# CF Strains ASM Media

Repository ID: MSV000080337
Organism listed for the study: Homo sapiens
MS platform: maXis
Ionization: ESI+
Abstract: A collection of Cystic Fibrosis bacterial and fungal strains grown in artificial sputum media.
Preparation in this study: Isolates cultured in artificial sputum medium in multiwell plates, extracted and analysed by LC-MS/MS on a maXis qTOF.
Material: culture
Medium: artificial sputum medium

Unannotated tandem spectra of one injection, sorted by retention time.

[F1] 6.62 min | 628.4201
- very strong [over 60%]: 314.213
- medium [5 to 25%]: 103.033 188.068 237.101 247.085 260.167 262.124 264.198 284.171 284.278 286.181 299.220 311.951 314.142 315.216 321.218 339.332 371.164 446.910 581.229
- weak [up to 5%]: 243.139 514.772

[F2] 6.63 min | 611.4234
- very strong [over 60%]: 298.217 314.209
- strong [25 to 60%]: 296.201
- medium [5 to 25%]: 65.970 151.152 155.033 174.050 185.082 207.878 229.095 284.208 288.198 299.219 315.218 322.205 327.112 329.085 334.070 336.293 352.054 425.397 492.327

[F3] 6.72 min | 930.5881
- very strong [over 60%]: 454.289
- strong [25 to 60%]: 313.275 339.287 476.277
- medium [5 to 25%]: 310.181 340.309 408.225 424.121 433.233 436.278 456.288 460.250 476.238 477.292 478.303 480.309 481.328 498.250 503.311 603.283 791.973 849.267

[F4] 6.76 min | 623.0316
- very strong [over 60%]: 540.003 623.030
- strong [25 to 60%]: 477.990 558.015
- medium [5 to 25%]: 229.983 269.996 292.925 309.954 331.950 332.931 354.938 413.974 414.983 415.976 416.990 455.987 457.980 475.989 478.990 540.087 541.001 621.417

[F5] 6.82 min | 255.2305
- very strong [over 60%]: 186.056
- strong [25 to 60%]: 175.063
- medium [5 to 25%]: 129.070 130.074 132.041 133.048 142.067 144.061 146.061 147.069 159.068 174.055 182.062 188.070 189.070 192.066 200.070 201.076 202.078 205.067 212.104 214.092

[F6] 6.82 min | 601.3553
- very strong [over 60%]: 314.211
- strong [25 to 60%]: 315.213
- medium [5 to 25%]: 89.060 102.052 161.090 162.051 202.109 211.130 241.047 265.132 286.180 311.179 314.064 318.969 328.339 339.285 416.309 459.245 459.303 475.220 485.294 601.352

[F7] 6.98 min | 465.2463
- very strong [over 60%]: 465.244
- medium [5 to 25%]: 111.042 133.096 135.022 137.153 155.011 188.120 189.018 195.109 208.957 209.170 211.115 226.072 260.899 293.209 303.104 327.287 337.110 398.186 402.226 417.214 463.342

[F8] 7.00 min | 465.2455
- very strong [over 60%]: 465.246
- strong [25 to 60%]: 111.044 296.293 327.288
- medium [5 to 25%]: 91.058 98.983 102.087 106.043 153.128 171.023 187.077 199.153 202.961 209.113 295.138 328.303 331.242 336.209 382.019 391.071 403.232 453.444

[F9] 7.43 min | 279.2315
- very strong [over 60%]: 149.023
- strong [25 to 60%]: 121.029 146.063 175.061 176.066
- medium [5 to 25%]: 93.035 95.085 109.119 116.059 131.090 136.934 147.067 148.078 151.027 159.070 184.079 189.075 197.082 198.087 202.086 203.086 245.148

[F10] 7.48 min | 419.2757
- very strong [over 60%]: 419.278
- strong [25 to 60%]: 293.140
- medium [5 to 25%]: 98.977 107.087 109.106 115.004 127.034 171.060 183.137 197.071 267.152 279.076 300.272 311.993 324.163 326.231 340.392 351.300 351.327 380.249 386.195 417.230

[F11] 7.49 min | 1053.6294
- very strong [over 60%]: 549.301
- strong [25 to 60%]: 546.354 550.305
- medium [5 to 25%]: 104.105 228.942 380.164 481.091 491.326 527.310 528.324 548.314 550.359 551.302 551.816 552.241 552.301 553.592 565.304 667.176 761.454 957.362
- weak [up to 5%]: 379.176

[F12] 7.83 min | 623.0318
- very strong [over 60%]: 540.003 623.031
- strong [25 to 60%]: 477.986
- medium [5 to 25%]: 95.085 227.072 269.946 274.924 290.007 331.949 351.244 351.956 393.970 394.970 413.979 455.984 457.979 475.991 525.376 541.008 558.017 619.434 620.443
